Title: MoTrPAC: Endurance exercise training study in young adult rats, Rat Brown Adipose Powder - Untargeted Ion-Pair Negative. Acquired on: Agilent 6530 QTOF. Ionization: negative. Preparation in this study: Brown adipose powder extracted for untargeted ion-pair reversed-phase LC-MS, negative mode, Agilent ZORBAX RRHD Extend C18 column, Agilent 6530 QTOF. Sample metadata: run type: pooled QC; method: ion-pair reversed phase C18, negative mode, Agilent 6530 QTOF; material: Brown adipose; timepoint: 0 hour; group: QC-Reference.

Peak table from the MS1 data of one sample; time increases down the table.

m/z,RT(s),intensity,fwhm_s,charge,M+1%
589.138,399,3.1e3,6,-,-
523.113,399,2.9e3,5,-,-
561.044,399,2.6e3,6,-,-
607.079,399,2.6e3,6,-,-
451.082,399,2.6e3,7,-,-
382.013,399,2.5e3,16,-,-
96.923,399,2.5e3,8,-,-
481.095,399,2.5e3,5,-,-
339.024,399,2.3e3,4,-,-
585.017,399,2.2e3,5,-,-
555.088,399,2.1e3,5,-,-
309.062,399,2.0e3,7,-,-
346.297,400,6.7e3,21,-,-
117.929,400,4.8e3,26,-,-
419.029,400,4.4e3,9,-,-
580.987,400,4.3e3,20,-,-
465.051,400,2.9e3,9,-,-
114.935,400,2.6e3,42,-,-
389.070,400,2.4e3,6,-,-
117.050,400,2.4e3,4,-,-
158.892,400,2.2e3,17,-,-
238.971,400,2.2e3,16,-,-
359.013,400,2.0e3,9,-,-
329.112,401,7.5e3,5,-,-
405.098,401,5.4e3,5,-,-
347.013,401,4.7e3,9,-,-
469.026,401,4.6e3,10,-,-
318.977,401,4.2e3,18,-,-
411.115,401,2.9e3,4,-,-
202.988,401,2.6e3,18,-,-
210.931,401,2.6e3,17,-,-
164.890,401,2.6e3,24,-,-
342.000,401,2.0e3,19,-,-
440.969,402,4.9e3,12,-,-
442.977,402,3.2e3,6,-,-
429.039,402,3.0e3,8,-,-
378.922,402,2.3e3,7,-,-
447.045,402,2.3e3,6,-,-
262.039,402,2.2e3,5,-,-
407.010,402,2.1e3,6,-,-
551.063,402,2.1e3,6,-,-
424.002,402,2.0e3,17,-,-
162.891,402,2.0e3,12,-,-
305.023,403,9.3e3,19,-,-
480.984,403,6.5e3,21,-,-
431.050,403,4.3e3,5,-,-
259.021,403,4.1e3,18,-,-
402.976,403,3.8e3,12,-,-
522.977,403,3.4e3,11,-,-
458.975,403,3.3e3,6,-,-
528.996,403,3.1e3,13,-,-
118.927,403,3.0e3,16,-,-
216.855,403,2.8e3,20,-,-
476.141,403,2.6e3,13,-,-
587.009,404,4.0e3,12,-,-
318.982,404,3.9e3,8,-,-
326.983,404,3.0e3,13,-,-
462.125,404,2.4e3,9,-,-
288.941,404,2.3e3,5,-,-
600.954,404,2.2e3,4,-,-
316.979,405,9.1e3,23,-,-
505.002,405,8.9e3,16,-,-
387.026,405,8.0e3,19,-,-
516.956,405,5.2e3,19,-,-
78.960,405,5.1e3,23,-,-
474.969,405,4.6e3,20,-,-
329.009,405,4.5e3,5,-,-
556.971,405,4.5e3,18,-,-
358.949,405,4.1e3,6,-,-
436.948,405,4.0e3,15,-,-
300.009,405,3.6e3,21,-,-
283.022,405,3.3e3,5,-,-
358.006,405,2.8e3,12,-,-
392.928,405,2.7e3,7,-,-
478.974,405,2.4e3,16,-,-
412.930,405,2.3e3,11,-,-
131.916,405,2.3e3,18,-,-
642.955,405,2.2e3,8,-,-
365.004,406,9.3e3,5,-,-
356.994,406,9.2e3,6,-,-
514.982,406,7.4e3,4,-,-
382.051,406,6.6e3,7,-,-
268.975,406,6.2e3,6,-,-
335.015,406,5.6e3,5,-,-
434.954,406,5.4e3,15,-,-
598.961,406,4.5e3,18,-,-
286.948,406,3.8e3,5,-,-
228.965,406,3.8e3,5,-,-
270.933,406,3.7e3,4,-,-
484.970,406,3.6e3,9,-,-
518.957,406,3.5e3,5,-,-
290.966,406,3.3e3,5,-,-
596.982,406,3.3e3,8,-,-
582.965,406,2.9e3,9,-,-
158.940,406,2.4e3,35,-,-
566.971,406,2.3e3,8,-,-
379.044,407,8.4e3,14,-,-
395.005,407,7.7e3,7,-,-
376.975,407,6.3e3,11,-,-
401.022,407,6.0e3,14,-,-
